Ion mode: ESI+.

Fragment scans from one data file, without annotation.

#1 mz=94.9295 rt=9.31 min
| ProductMz | intensity |
| :--- | :--- |
| 88.0756 | 1.00 |

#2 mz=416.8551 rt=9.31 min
| ProductMz | intensity |
| :--- | :--- |
| 371.0371 | 0.10 |
| 353.0264 | 1.00 |
| 327.0472 | 0.05 |
| 309.0367 | 0.17 |
| 265.0469 | 0.05 |
| 239.0678 | 0.03 |

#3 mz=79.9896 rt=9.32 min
| ProductMz | intensity |
| :--- | :--- |
| 76.1031 | 1.00 |
| 76.0757 | 0.28 |

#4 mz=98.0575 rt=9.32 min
| ProductMz | intensity |
| :--- | :--- |
| 95.0602 | 1.00 |
| 94.9294 | 0.60 |

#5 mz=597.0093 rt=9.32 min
| ProductMz | intensity |
| :--- | :--- |
| 449.0763 | 1.00 |
| 404.0544 | 0.12 |
| 362.0442 | 0.08 |
| 320.0338 | 0.61 |
| 296.0851 | 0.08 |
| 279.0583 | 0.14 |
| 278.0743 | 0.12 |

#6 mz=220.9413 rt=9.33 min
| ProductMz | intensity |
| :--- | :--- |
| 208.1334 | 0.54 |
| 207.9980 | 1.00 |
| 190.1073 | 0.21 |
| 149.0594 | 0.05 |
| 127.8674 | 0.05 |

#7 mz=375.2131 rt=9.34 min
| ProductMz | intensity |
| :--- | :--- |
| 329.0947 | 1.00 |
| 196.0579 | 0.03 |

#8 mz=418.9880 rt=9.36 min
| ProductMz | intensity |
| :--- | :--- |
| 372.0406 | 0.10 |
| 354.0299 | 1.00 |
| 328.0509 | 0.05 |
| 310.0399 | 0.11 |
| 266.0511 | 0.03 |
| 103.0754 | 0.27 |

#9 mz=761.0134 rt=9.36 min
| ProductMz | intensity |
| :--- | :--- |
| 405.0223 | 1.00 |
| 405.0005 | 0.03 |
| 214.0056 | 0.04 |

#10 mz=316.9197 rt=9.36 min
| ProductMz | intensity |
| :--- | :--- |
| 272.8270 | 0.13 |
| 94.9295 | 1.00 |

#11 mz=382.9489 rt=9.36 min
| ProductMz | intensity |
| :--- | :--- |
| 334.0524 | 0.35 |
| 334.0403 | 0.34 |
| 308.0749 | 0.25 |
| 308.0587 | 0.76 |
| 306.0686 | 0.28 |
| 290.0635 | 0.41 |
| 290.0513 | 1.00 |
| 288.0579 | 0.40 |
| 272.0396 | 0.30 |
| 264.0720 | 0.37 |
| 262.0785 | 0.17 |
| 246.0616 | 0.69 |
| 244.0683 | 0.33 |
| 228.0509 | 0.31 |

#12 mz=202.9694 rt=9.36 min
| ProductMz | intensity |
| :--- | :--- |
| 190.1380 | 1.00 |
| 173.1113 | 0.15 |
| 145.1162 | 0.32 |
| 145.1102 | 0.04 |
| 144.1130 | 0.06 |
| 131.0894 | 0.09 |
| 85.0840 | 0.05 |
| 84.0806 | 0.04 |

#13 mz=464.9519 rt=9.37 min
| ProductMz | intensity |
| :--- | :--- |
| 372.1009 | 1.00 |
| 315.0794 | 0.07 |

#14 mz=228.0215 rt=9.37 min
| ProductMz | intensity |
| :--- | :--- |
| 212.1180 | 0.30 |
| 212.0952 | 1.00 |
| 195.0766 | 0.05 |

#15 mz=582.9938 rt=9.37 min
| ProductMz | intensity |
| :--- | :--- |
| 271.0023 | 0.16 |
| 270.0013 | 0.03 |
| 268.9978 | 0.10 |
| 188.9994 | 0.59 |
| 187.9986 | 0.23 |
| 186.9952 | 1.00 |
| 106.9964 | 0.16 |
| 105.9955 | 0.07 |
| 104.9922 | 0.78 |

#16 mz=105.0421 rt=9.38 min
| ProductMz | intensity |
| :--- | :--- |
| 104.1070 | 1.00 |

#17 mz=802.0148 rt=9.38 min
| ProductMz | intensity |
| :--- | :--- |
| 295.0244 | 0.37 |
| 231.0323 | 0.21 |
| 213.0219 | 0.17 |
| 191.0400 | 1.00 |

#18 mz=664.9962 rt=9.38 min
| ProductMz | intensity |
| :--- | :--- |
| 500.2735 | 0.08 |
| 500.1791 | 0.64 |
| 457.2322 | 1.00 |
| 439.2223 | 0.15 |
| 359.2566 | 0.06 |
| 337.2730 | 0.09 |
| 120.9663 | 0.03 |

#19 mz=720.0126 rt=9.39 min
| ProductMz | intensity |
| :--- | :--- |
| 372.0713 | 0.05 |
| 349.0551 | 0.09 |
| 331.0446 | 1.00 |
| 328.0814 | 0.04 |
| 305.0654 | 0.25 |
| 287.0548 | 0.29 |
| 261.0756 | 0.04 |
| 243.0651 | 0.07 |

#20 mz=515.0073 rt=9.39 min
| ProductMz | intensity |
| :--- | :--- |
| 397.1367 | 1.00 |
| 379.1260 | 0.08 |
| 369.1418 | 0.30 |
| 351.1317 | 0.03 |
| 216.0631 | 0.08 |
| 204.0633 | 0.03 |

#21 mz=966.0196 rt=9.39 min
| ProductMz | intensity |
| :--- | :--- |
| 661.0809 | 1.00 |
| 546.0550 | 0.09 |
| 528.0441 | 0.04 |

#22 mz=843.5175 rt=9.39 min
| ProductMz | intensity |
| :--- | :--- |
| 374.9617 | 0.04 |
| 292.9590 | 1.00 |
| 128.9534 | 0.96 |

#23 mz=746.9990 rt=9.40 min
| ProductMz | intensity |
| :--- | :--- |
| 292.9591 | 0.50 |
| 128.9534 | 1.00 |

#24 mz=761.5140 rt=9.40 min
| ProductMz | intensity |
| :--- | :--- |
| 337.0490 | 1.00 |

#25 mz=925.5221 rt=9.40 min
| ProductMz | intensity |
| :--- | :--- |
| 633.2541 | 0.23 |
| 429.1648 | 0.08 |
| 427.1498 | 0.07 |
| 362.9727 | 0.06 |
| 361.9706 | 1.00 |
| 360.9674 | 0.03 |
| 301.1176 | 0.04 |
| 299.1385 | 0.29 |
| 234.0592 | 0.07 |

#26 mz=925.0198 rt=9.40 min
| ProductMz | intensity |
| :--- | :--- |
| 360.9673 | 1.00 |
| 318.9568 | 0.04 |
| 233.0554 | 0.87 |
| 192.0529 | 0.06 |

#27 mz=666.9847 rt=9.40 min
| ProductMz | intensity |
| :--- | :--- |
| 268.9978 | 0.70 |
| 254.9822 | 0.33 |
| 186.9952 | 1.00 |
| 172.9796 | 0.13 |
| 104.9921 | 0.31 |

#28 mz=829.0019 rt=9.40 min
| ProductMz | intensity |
| :--- | :--- |
| 617.4741 | 1.00 |
| 339.2503 | 0.08 |
| 337.2344 | 0.10 |

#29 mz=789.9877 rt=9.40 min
| ProductMz | intensity |
| :--- | :--- |
| 445.0146 | 0.04 |
| 363.0118 | 0.31 |
| 341.0298 | 0.19 |
| 281.0089 | 1.00 |
| 259.0271 | 0.23 |
| 217.0167 | 0.05 |
| 177.0244 | 0.75 |

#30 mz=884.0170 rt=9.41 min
| ProductMz | intensity |
| :--- | :--- |
| 332.8933 | 0.11 |
| 234.9167 | 1.00 |
| 136.9400 | 0.48 |
